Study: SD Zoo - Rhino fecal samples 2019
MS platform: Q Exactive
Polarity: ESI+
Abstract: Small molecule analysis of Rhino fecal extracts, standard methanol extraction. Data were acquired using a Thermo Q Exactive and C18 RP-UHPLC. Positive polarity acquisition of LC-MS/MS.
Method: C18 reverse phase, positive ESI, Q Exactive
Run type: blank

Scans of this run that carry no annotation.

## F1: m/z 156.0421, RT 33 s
113.9637|10000
156.0423|9458
72.9374|6899
131.9744|5488
90.9478|3892
115.9640|1924
130.0628|1711
74.0967|1418
114.9661|1085
57.9491|477
108.9583|457
80.0286|422
73.9647|406

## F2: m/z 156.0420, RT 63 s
156.0421|10000
113.9637|7349
72.9374|5527
131.9743|4072
90.9477|2101
130.0629|1891
115.9642|1395
74.0967|1180
114.9658|861

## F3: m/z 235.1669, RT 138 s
235.1669|10000
107.8989|384
159.8244|376

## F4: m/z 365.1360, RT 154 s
365.1352|10000
297.1134|601
178.1228|505

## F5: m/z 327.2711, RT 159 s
95.0159|10000
123.0416|2012
77.0054|1245
197.0782|954
125.0214|757
263.3167|740
220.7895|632

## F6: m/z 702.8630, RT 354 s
226.9518|10000
158.9641|5547
90.9767|4785
362.9257|1289
172.0721|490
227.9558|464
172.0881|441
355.6998|436
268.9204|407
294.9422|404

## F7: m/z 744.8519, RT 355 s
200.9522|10000
64.9778|3943
336.9273|2935
404.9165|670
90.9766|586
158.9639|556
226.9529|534
628.5755|491
103.9437|410
63.0840|379
54.0812|351
50.9239|328

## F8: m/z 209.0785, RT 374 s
117.9596|10000
135.9703|3596
84.9596|2810
209.0789|1521
185.9970|1244
118.9673|1068
149.0599|1046
204.9567|981
186.8076|623
100.9823|596

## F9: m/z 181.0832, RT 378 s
116.9719|10000
139.9880|3101
113.9636|1512
111.9683|1210
131.9742|995
140.0682|827
56.9652|673
148.9620|656
176.9808|605
123.0417|569
57.9353|536
181.0831|443
129.9794|439
98.9611|436

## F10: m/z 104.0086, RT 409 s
97.0077|10000
78.9972|1616
99.0033|781
60.9869|583
84.9598|331
58.0656|184
62.9295|124
80.9929|109

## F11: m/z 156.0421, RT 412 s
113.9638|10000
156.0423|9541
72.9375|7334
131.9743|5034
90.9478|3523
74.0967|1616
115.9638|1417
130.0625|1365
114.9641|1016
108.9587|833
74.9378|709
132.9767|663
73.9381|615
133.9756|573

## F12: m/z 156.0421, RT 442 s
156.0421|10000
113.9639|6318
72.9374|5991
131.9742|4058
90.9478|2040
115.9640|1604
130.0626|1108
74.0965|1056
132.9768|900
114.9659|809
74.9378|617
57.0837|510

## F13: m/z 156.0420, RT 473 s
156.0420|10000
113.9637|7905
72.9374|5278
131.9744|4087
90.9476|2654
74.0967|1669
130.0629|1138
115.9641|1047
132.9754|785
81.0923|603
99.0982|557
62.8987|514

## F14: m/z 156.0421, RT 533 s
156.0422|10000
113.9637|5527
72.9374|4888
131.9748|2354
74.0966|1971
90.9478|1830
130.0626|1013
115.9640|790
132.9771|585
88.9526|505
73.9379|486
90.0894|478

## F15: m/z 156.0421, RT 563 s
156.0422|10000
113.9638|4944
72.9374|4001
131.9745|2520
74.0967|2484
90.9477|2113
130.0635|740
114.9664|623
132.9758|602
59.9519|457

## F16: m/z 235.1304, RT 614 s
235.1306|10000
177.0887|515
99.1317|513

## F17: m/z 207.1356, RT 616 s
207.1360|10000
115.9641|9678
133.9748|2499
84.9599|1654
165.9915|884
149.0596|829
116.9721|734
184.0018|715
165.1146|611
55.0187|495

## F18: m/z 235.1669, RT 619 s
235.1670|10000
177.0893|679
77.9784|432

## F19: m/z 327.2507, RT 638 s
95.0159|10000
327.2488|7148
123.0415|1815
77.0056|1279
113.0265|670
253.1071|638
138.0651|597
52.9118|417

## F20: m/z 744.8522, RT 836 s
200.9527|10000
64.9778|5952
336.9272|3188
265.2675|1031
731.6157|1013
718.9190|924
111.0586|884
732.2932|878
390.0170|846
474.2770|845
99.1309|807
186.1451|801

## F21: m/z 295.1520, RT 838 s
90.9767|10000
295.1523|8252
237.1103|7866
158.9643|4272
123.0415|3794
195.0993|2788
179.0681|2703
254.1403|1301
80.9482|962
218.8690|868
226.9531|801
181.0832|746
129.0284|719
67.9651|644

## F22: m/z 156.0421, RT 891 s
156.0420|10000
113.9638|8037
72.9374|6348
131.9744|4475
90.9476|2668
115.9640|1345
74.0966|1274
130.0630|1139
114.9650|803
132.9755|682
133.9746|676
109.0234|530
73.9380|481
135.1428|452

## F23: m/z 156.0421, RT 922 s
156.0422|10000
113.9637|7051
72.9374|4395
131.9742|3506
74.0967|1697
90.9477|1608
130.0629|1049
115.9639|848
139.9819|726
114.9669|718
132.9590|676
93.9361|489

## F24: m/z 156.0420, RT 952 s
156.0420|10000
113.9636|7061
72.9375|5273
131.9743|3833
90.9475|2312
74.0967|1752
130.0630|983
114.9669|775
115.9645|620
